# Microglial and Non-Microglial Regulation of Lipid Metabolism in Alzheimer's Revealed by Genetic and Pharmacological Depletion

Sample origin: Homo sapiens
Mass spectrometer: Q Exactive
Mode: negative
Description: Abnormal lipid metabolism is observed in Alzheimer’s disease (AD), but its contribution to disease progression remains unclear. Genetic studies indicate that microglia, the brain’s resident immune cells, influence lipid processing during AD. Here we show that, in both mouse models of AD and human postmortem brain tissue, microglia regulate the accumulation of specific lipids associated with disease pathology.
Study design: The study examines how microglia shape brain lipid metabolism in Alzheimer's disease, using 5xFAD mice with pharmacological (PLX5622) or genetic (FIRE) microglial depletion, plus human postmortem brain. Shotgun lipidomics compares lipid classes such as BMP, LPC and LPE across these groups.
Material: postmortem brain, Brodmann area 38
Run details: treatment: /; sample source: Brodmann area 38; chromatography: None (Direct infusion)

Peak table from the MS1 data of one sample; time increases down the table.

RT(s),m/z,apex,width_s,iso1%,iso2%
162,588.488,7.4e4,8,-,-
162,625.939,6.0e4,7,-,-
162,908.632,5.2e4,6,-,-
162,618.875,6.1e4,9,-,-
162,675.936,6.0e4,4,-,-
163,602.514,6.2e4,19,-,-
163,824.569,5.7e4,6,-,-
163,772.479,5.1e4,5,-,-
163,886.500,7.1e4,6,-,-
163,736.848,5.9e4,4,-,-
164,724.426,7.1e4,8,-,-
164,936.832,5.2e4,4,-,-
164,800.516,4.9e4,7,-,-
165,786.558,7.6e4,30,-,-
165,838.586,7.1e4,9,-,-
165,864.495,5.6e4,9,-,-
165,604.961,7.3e4,13,-,-
165,680.950,7.2e4,6,-,-
165,576.871,7.2e4,4,-,-
165,582.374,6.8e4,7,-,-
165,834.941,6.7e4,12,-,-
165,924.759,6.4e4,4,-,-
165,836.840,6.3e4,13,-,-
165,872.833,5.9e4,3,-,-
166,736.944,4.4e4,5,-,-
166,775.525,6.6e4,10,-,-
166,775.928,6.3e4,7,-,-
166,740.479,5.7e4,11,-,-
166,602.340,5.4e4,7,-,-
166,556.299,5.2e4,5,-,-
167,702.510,6.6e4,5,-,-
167,718.460,6.9e4,3,-,-
167,863.613,6.3e4,10,-,-
169,810.938,5.7e4,5,-,-
169,908.529,4.9e4,4,-,-
169,996.555,3.9e4,3,-,-
169,914.631,7.6e4,6,-,-
169,766.565,6.6e4,8,-,-
169,773.989,6.3e4,4,-,-
169,560.330,5.5e4,3,-,-
169,715.500,5.0e4,5,-,-
170,942.919,7.0e4,8,-,-
170,620.351,5.8e4,17,-,-
170,994.935,4.9e4,3,-,-
170,741.377,7.7e4,27,-,-
170,766.389,7.6e4,3,-,-
170,759.494,7.0e4,18,-,-
170,980.559,6.6e4,13,-,-
170,915.580,6.0e4,14,-,-
170,807.567,4.9e4,4,-,-
171,741.010,7.6e4,5,-,-
171,868.525,7.5e4,14,-,-
171,885.598,6.7e4,3,-,-
171,843.587,6.7e4,6,-,-
171,682.440,6.7e4,10,-,-
171,835.568,6.6e4,7,-,-
171,634.331,5.7e4,13,-,-
171,590.546,5.0e4,6,-,-
171,900.515,7.8e4,6,-,-
171,694.950,6.0e4,21,-,-
172,723.510,7.7e4,40,-,-
172,583.467,6.5e4,4,-,-
172,872.529,5.8e4,8,-,-
172,834.782,5.7e4,5,-,-
172,794.496,5.6e4,5,-,-
172,857.566,5.3e4,4,-,-
172,598.355,5.2e4,5,-,-
172,664.341,6.8e4,8,-,-
173,591.224,7.3e4,21,-,-
173,596.351,6.0e4,12,-,-
173,607.883,5.6e4,17,-,-
173,754.491,5.2e4,3,-,-
173,754.422,5.1e4,4,-,-
174,864.495,7.0e4,7,-,-
174,963.482,6.0e4,6,-,-
174,580.958,5.0e4,5,-,-
174,588.501,5.0e4,6,-,-
174,919.629,7.4e4,18,-,-
174,643.549,6.6e4,7,-,-
174,723.450,6.5e4,9,-,-
174,932.468,6.2e4,6,-,-
174,759.973,5.8e4,3,-,-
174,678.356,4.9e4,19,-,-
175,581.868,7.0e4,8,-,-
175,792.510,6.6e4,23,-,-
175,800.516,4.3e4,6,-,-
175,828.452,4.5e4,5,-,-
176,620.860,4.9e4,4,-,-
177,552.267,6.7e4,5,-,-
177,849.503,4.4e4,4,-,-
177,834.783,4.3e4,5,-,-
177,904.645,6.8e4,12,-,-
178,593.565,7.1e4,18,-,-
178,848.799,6.9e4,5,-,-
178,881.492,6.6e4,19,-,-
178,743.536,6.4e4,7,-,-
178,643.428,5.8e4,6,-,-
178,915.580,5.7e4,10,-,-
178,741.011,5.2e4,8,-,-
179,773.486,6.8e4,5,-,-
180,560.330,4.8e4,8,-,-
180,598.355,4.3e4,4,-,-
180,872.833,7.6e4,9,-,-
180,556.299,4.9e4,7,-,-
181,729.009,7.5e4,7,-,-
181,580.958,6.7e4,4,-,-
181,659.380,6.6e4,3,-,-
181,604.860,6.5e4,8,-,-
181,834.942,4.6e4,3,-,-
181,781.513,4.4e4,7,-,-
181,869.528,6.2e4,14,-,-
182,724.426,5.2e4,5,-,-
182,869.547,5.0e4,5,-,-
182,602.340,4.9e4,8,-,-
182,996.556,5.6e4,3,-,-
183,775.526,6.1e4,6,-,-
183,658.438,6.1e4,5,-,-
183,854.546,5.4e4,8,-,-
183,963.482,5.2e4,3,-,-
183,700.981,7.1e4,7,-,-
183,921.645,6.9e4,6,-,-
183,772.542,6.9e4,16,-,-
183,810.938,5.8e4,3,-,-
183,583.467,5.4e4,8,-,-
184,664.342,6.5e4,10,-,-
184,783.530,4.9e4,6,-,-
185,932.468,7.4e4,7,-,-
185,900.616,7.0e4,14,-,-
185,588.501,6.6e4,3,-,-
185,872.529,5.8e4,6,-,-
185,882.842,5.5e4,13,-,-
185,885.496,7.5e4,13,-,-
185,701.487,6.0e4,5,-,-
185,892.479,5.8e4,3,-,-
185,634.330,5.1e4,7,-,-
185,651.401,4.3e4,4,-,-
186,591.224,7.4e4,16,-,-
186,744.511,6.3e4,4,-,-
186,908.529,5.5e4,4,-,-
186,566.437,5.4e4,5,-,-
186,831.530,4.2e4,5,-,-
186,643.428,5.6e4,6,-,-
187,984.817,7.2e4,7,-,-
187,581.509,5.5e4,8,-,-
187,783.494,7.8e4,3,-,-
187,980.559,7.3e4,10,-,-
187,818.498,7.0e4,7,-,-
187,581.868,6.3e4,9,104,-
187,724.426,6.1e4,6,-,-
187,745.552,5.4e4,3,-,-
188,822.572,7.0e4,12,-,-
188,566.537,7.2e4,6,-,-
188,914.631,7.2e4,14,-,-
188,869.528,6.1e4,6,-,-
188,710.945,5.4e4,7,-,-
188,871.562,5.3e4,4,-,-
188,660.547,5.1e4,5,-,-
189,792.510,7.7e4,13,-,-
189,799.530,7.6e4,5,-,-
189,886.500,7.6e4,25,-,-
189,858.463,6.7e4,9,-,-
189,887.471,6.7e4,9,-,-
189,759.494,6.0e4,5,-,-
189,843.531,4.8e4,7,-,-
189,838.585,7.5e4,4,-,-
189,843.587,7.5e4,4,-,-
189,759.530,6.9e4,14,-,-
189,659.380,6.6e4,4,-,-
189,785.546,6.6e4,21,-,-
189,957.780,5.4e4,22,-,-
190,584.351,7.7e4,3,-,-
190,785.509,7.3e4,35,-,-
190,753.486,6.9e4,8,-,-
190,790.932,6.1e4,13,-,-
190,643.549,5.4e4,3,-,-
190,586.345,4.9e4,5,-,-
190,893.529,4.5e4,5,-,-
190,728.553,4.2e4,4,-,-
190,741.011,7.5e4,5,-,-
190,810.938,6.4e4,6,-,-
190,775.525,6.3e4,8,-,-
191,727.541,6.9e4,8,-,-
191,636.345,6.7e4,15,-,-
191,805.600,5.4e4,5,-,-
193,743.434,5.1e4,4,-,-
195,634.331,6.6e4,4,-,-
195,556.299,5.2e4,10,-,-
196,932.468,7.6e4,20,-,-
196,620.860,7.3e4,19,-,-
196,872.833,6.2e4,6,-,-
196,582.278,6.1e4,17,-,-
196,777.504,6.0e4,6,-,-
196,822.572,7.8e4,3,-,-
196,809.566,7.4e4,13,-,-
196,900.510,7.4e4,7,-,-
196,838.585,7.0e4,7,-,-
196,743.536,6.8e4,15,-,-
196,721.856,6.7e4,7,-,-
196,694.950,6.7e4,8,-,-
196,994.470,6.6e4,6,-,-
